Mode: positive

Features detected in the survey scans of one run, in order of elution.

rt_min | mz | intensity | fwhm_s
10.61 | 575.502 | 2.0e4 | 3
10.61 | 603.534 | 1.8e4 | 1
10.61 | 406.752 | 1.8e4 | 2
10.61 | 143.981 | 1.6e4 | 2
10.61 | 364.258 | 1.5e4 | 2
10.61 | 407.762 | 1.4e4 | 1
10.61 | 471.721 | 1.3e4 | 2
10.61 | 335.165 | 1.2e4 | 2
10.61 | 347.817 | 1.2e4 | 10
10.61 | 248.897 | 1.2e4 | 2
10.61 | 472.730 | 1.2e4 | 3
10.61 | 605.552 | 1.1e4 | 3
10.61 | 265.900 | 1.0e4 | 4
10.61 | 625.514 | 8.6e3 | 3
10.61 | 393.741 | 8.2e3 | 2
10.61 | 925.505 | 8.0e3 | 2
10.61 | 493.232 | 7.7e3 | 2
10.61 | 173.928 | 7.4e3 | 9
10.61 | 472.230 | 7.3e3 | 2
10.61 | 599.503 | 6.9e3 | 3
10.61 | 549.486 | 5.9e3 | 3
10.61 | 602.522 | 5.8e3 | 2
10.61 | 316.911 | 5.3e3 | 2
10.61 | 492.234 | 5.0e3 | 2
10.61 | 564.396 | 5.0e3 | 2
10.61 | 278.027 | 4.4e3 | 12
10.62 | 163.989 | 3.0e4 | 3
10.62 | 627.535 | 2.1e4 | 3
10.62 | 124.956 | 1.9e4 | 4
10.62 | 577.518 | 1.3e4 | 3
10.62 | 299.889 | 1.3e4 | 3
10.62 | 463.259 | 1.1e4 | 3
10.62 | 167.986 | 1.1e4 | 3
10.62 | 480.724 | 6.4e3 | 2
10.62 | 303.883 | 1.0e4 | 7
10.62 | 184.984 | 6.2e3 | 7
10.62 | 284.917 | 4.2e3 | 4
10.63 | 163.992 | 3.1e4 | 3
10.63 | 90.507 | 3.0e4 | 5
10.63 | 369.351 | 1.4e4 | 4
10.63 | 91.504 | 1.2e4 | 5
10.63 | 99.513 | 1.1e4 | 5
10.63 | 117.958 | 5.9e3 | 6
10.63 | 131.930 | 3.2e4 | 3
10.63 | 241.884 | 3.0e4 | 3
10.63 | 174.954 | 2.7e4 | 3
10.63 | 247.167 | 2.1e4 | 4
10.63 | 111.983 | 1.9e4 | 17
10.63 | 115.963 | 1.8e4 | 6
10.63 | 133.927 | 1.3e4 | 3
10.63 | 126.970 | 1.3e4 | 3
10.63 | 186.955 | 1.3e4 | 6
10.63 | 197.916 | 9.0e3 | 3
10.63 | 108.961 | 6.7e3 | 5
10.63 | 100.510 | 5.9e3 | 3
10.63 | 136.463 | 5.1e3 | 9
10.63 | 213.887 | 4.6e3 | 2
10.63 | 204.888 | 4.2e3 | 5
10.64 | 225.911 | 2.6e4 | 3
10.64 | 125.082 | 1.3e4 | 6
10.64 | 165.113 | 1.0e4 | 5
10.64 | 238.940 | 8.7e3 | 3
10.64 | 156.986 | 8.1e3 | 5
10.64 | 129.952 | 7.6e3 | 39
10.64 | 149.082 | 7.0e3 | 6
10.64 | 201.974 | 6.0e3 | 3
10.64 | 266.935 | 4.7e3 | 3
10.64 | 209.939 | 4.6e3 | 3
10.64 | 184.002 | 2.0e4 | 9
10.64 | 258.887 | 1.6e4 | 8
10.64 | 68.994 | 1.4e4 | 14
10.64 | 149.956 | 8.6e3 | 7
10.64 | 127.966 | 7.7e3 | 4
10.64 | 101.950 | 5.9e3 | 5
10.64 | 90.007 | 4.7e3 | 2
10.64 | 154.004 | 4.7e3 | 14
10.64 | 293.854 | 4.6e3 | 4
10.64 | 294.860 | 4.2e3 | 2
10.65 | 169.977 | 3.5e4 | 23
10.65 | 81.520 | 3.3e4 | 8
10.65 | 278.891 | 1.2e4 | 6
10.65 | 61.008 | 1.2e4 | 8
10.65 | 98.512 | 9.6e3 | 20
10.65 | 272.933 | 8.5e3 | 2
10.65 | 82.014 | 7.6e3 | 18
10.65 | 256.951 | 6.2e3 | 8
10.65 | 280.887 | 4.8e3 | 5
10.65 | 294.866 | 4.1e3 | 3
10.66 | 123.040 | 1.7e4 | 15
10.66 | 118.064 | 1.4e4 | 10
10.66 | 275.888 | 1.8e4 | 8
10.67 | 176.971 | 8.3e3 | 19
10.68 | 112.956 | 2.5e4 | 14
10.68 | 392.815 | 1.4e4 | 8
10.68 | 156.040 | 8.0e3 | 11
10.68 | 189.961 | 5.5e3 | 6
10.68 | 244.946 | 5.3e3 | 12
10.68 | 167.548 | 4.9e3 | 18
10.68 | 257.975 | 4.8e3 | 6
10.68 | 239.966 | 1.6e4 | 8
